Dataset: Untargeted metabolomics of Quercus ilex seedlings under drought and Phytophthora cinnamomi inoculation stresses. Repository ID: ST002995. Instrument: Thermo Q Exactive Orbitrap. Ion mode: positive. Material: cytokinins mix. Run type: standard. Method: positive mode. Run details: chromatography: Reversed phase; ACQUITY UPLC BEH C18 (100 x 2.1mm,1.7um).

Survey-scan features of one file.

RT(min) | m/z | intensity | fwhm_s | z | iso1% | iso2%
0.92 | 171.0285 | 3.4e5 | 17 | - | - | -
0.92 | 139.9764 | 3.3e5 | 32 | - | - | -
0.92 | 123.9452 | 2.5e5 | 21 | - | - | -
0.92 | 97.0074 | 2.2e5 | 15 | - | - | -
0.92 | 117.9455 | 1.7e5 | 35 | - | - | -
0.92 | 198.9087 | 1.6e5 | 33 | - | - | -
0.92 | 151.0387 | 1.6e5 | 161 | - | - | -
0.92 | 116.9660 | 1.6e5 | 16 | - | - | -
0.92 | 193.9298 | 1.4e5 | 86 | - | - | -
0.92 | 164.9478 | 1.3e5 | 11 | - | - | -
0.92 | 215.9363 | 1.2e5 | 37 | - | - | -
0.92 | 174.9847 | 1.2e5 | 10 | - | - | -
0.92 | 149.0595 | 1.1e5 | 36 | - | - | -
0.92 | 123.0136 | 1.1e5 | 19 | - | - | -
0.92 | 213.1122 | 1.0e5 | 5 | - | - | -
0.92 | 112.0472 | 8.9e4 | 27 | - | - | -
0.93 | 153.9556 | 1.4e6 | 11 | - | - | -
0.93 | 163.9400 | 1.3e6 | 12 | - | - | -
0.93 | 105.0031 | 7.7e5 | 33 | 1 | 14 | 17
0.93 | 195.9662 | 7.5e5 | 20 | - | - | -
0.93 | 115.0388 | 7.4e5 | 148 | - | - | -
0.93 | 136.9530 | 6.4e5 | 21 | - | - | -
0.93 | 125.9608 | 5.4e5 | 12 | - | - | -
0.93 | 157.0494 | 5.2e5 | 366 | - | - | -
0.93 | 153.0544 | 4.5e5 | 168 | - | - | -
0.93 | 108.9581 | 4.4e5 | 141 | - | - | -
0.93 | 152.9972 | 2.2e5 | 16 | - | - | -
0.93 | 171.9959 | 1.9e5 | 31 | - | - | -
0.93 | 133.9498 | 1.7e5 | 11 | - | - | -
0.93 | 165.9623 | 1.6e5 | 158 | - | - | -
0.93 | 138.9534 | 1.5e5 | 13 | - | - | -
0.93 | 146.9941 | 1.4e5 | 97 | - | - | -
0.93 | 145.9972 | 1.4e5 | 47 | - | - | -
0.93 | 210.0969 | 1.4e5 | 167 | - | - | -
0.93 | 73.9447 | 1.0e5 | 25 | - | - | -
0.93 | 173.0446 | 9.1e4 | 17 | - | - | -
0.93 | 140.0703 | 8.6e4 | 7 | - | - | -
0.95 | 215.9114 | 1.4e6 | 22 | - | - | -
0.95 | 163.9650 | 9.8e5 | 158 | - | - | -
0.95 | 243.9063 | 7.9e5 | 20 | - | - | -
0.95 | 143.0337 | 7.5e5 | 254 | - | - | -
0.95 | 245.9485 | 5.0e5 | 136 | - | - | -
0.95 | 169.0494 | 4.9e5 | 161 | - | - | -
0.95 | 200.9720 | 4.7e5 | 114 | - | - | -
0.95 | 233.9219 | 4.2e5 | 19 | - | - | -
0.95 | 176.9712 | 3.9e5 | 21 | - | - | -
0.95 | 125.0023 | 3.5e5 | 18 | - | - | -
0.95 | 231.9327 | 3.0e5 | 12 | - | - | -
0.95 | 184.9692 | 3.0e5 | 40 | - | - | -
0.95 | 119.9750 | 2.9e5 | 145 | - | - | -
0.95 | 175.9603 | 2.8e5 | 25 | - | - | -
0.95 | 134.9866 | 2.7e5 | 20 | - | - | -
0.95 | 165.9757 | 2.6e5 | 60 | - | - | -
0.95 | 106.9917 | 2.4e5 | 25 | - | - | -
0.95 | 143.0020 | 2.1e5 | 46 | - | - | -
0.95 | 257.9219 | 1.8e5 | 58 | - | - | -
0.95 | 170.9730 | 1.5e5 | 34 | - | - | -
0.95 | 145.9294 | 1.5e5 | 17 | - | - | -
0.95 | 171.9215 | 1.5e5 | 36 | - | - | -
0.95 | 218.9195 | 1.3e5 | 20 | - | - | -
0.95 | 89.9397 | 1.3e5 | 108 | - | - | -
0.95 | 213.9162 | 1.1e5 | 13 | - | - | -
0.95 | 327.8493 | 1.1e5 | 22 | - | - | -
0.95 | 95.0853 | 1.1e5 | 36 | - | - | -
0.95 | 261.9167 | 1.0e5 | 11 | - | - | -
0.95 | 120.9427 | 1.0e5 | 9 | - | - | -
0.95 | 155.9743 | 9.3e4 | 35 | - | - | -
0.96 | 227.9379 | 1.4e6 | 143 | - | - | -
0.96 | 116.9717 | 1.4e6 | 168 | - | - | -
0.96 | 190.9871 | 6.5e5 | 116 | - | - | -
0.96 | 200.9469 | 5.6e5 | 161 | - | - | -
0.96 | 186.9557 | 5.4e5 | 19 | - | - | -
0.96 | 154.9816 | 5.0e5 | 100 | - | - | -
0.96 | 295.8777 | 4.5e5 | 76 | - | - | -
0.96 | 238.9273 | 4.0e5 | 41 | - | - | -
0.96 | 168.0131 | 3.7e5 | 34 | - | - | -
0.96 | 96.9607 | 3.6e5 | 73 | - | - | -
0.96 | 252.9182 | 2.9e5 | 157 | - | - | -
0.96 | 117.9344 | 2.2e5 | 22 | - | - | -
0.96 | 187.9165 | 2.1e5 | 14 | - | - | -
0.96 | 236.9383 | 1.9e5 | 35 | - | - | -
0.96 | 196.0079 | 1.7e5 | 29 | - | - | -
0.96 | 199.9431 | 1.5e5 | 113 | - | - | -
0.96 | 223.0635 | 1.5e5 | 167 | - | - | -
0.96 | 257.2471 | 1.5e5 | 21 | - | - | -
0.96 | 210.9324 | 1.4e5 | 26 | - | - | -
0.96 | 345.8604 | 1.4e5 | 104 | - | - | -
0.96 | 120.0235 | 1.4e5 | 40 | - | - | -
0.96 | 115.9639 | 9.2e4 | 11 | - | - | -
0.96 | 126.9552 | 8.0e4 | 13 | - | - | -
0.97 | 128.9505 | 1.4e6 | 75 | - | - | -
0.97 | 196.9608 | 1.3e6 | 107 | - | - | -
0.97 | 117.9795 | 7.1e5 | 150 | - | - | -
0.97 | 172.9520 | 6.2e5 | 122 | - | - | -
0.97 | 293.8888 | 3.8e5 | 38 | - | - | -
0.97 | 86.9925 | 2.9e5 | 95 | - | - | -
0.97 | 156.9658 | 1.7e5 | 19 | - | - | -
0.97 | 174.9888 | 1.6e5 | 29 | - | - | -
0.97 | 271.2628 | 1.2e5 | 123 | - | - | -
0.97 | 159.9451 | 1.0e5 | 25 | - | - | -
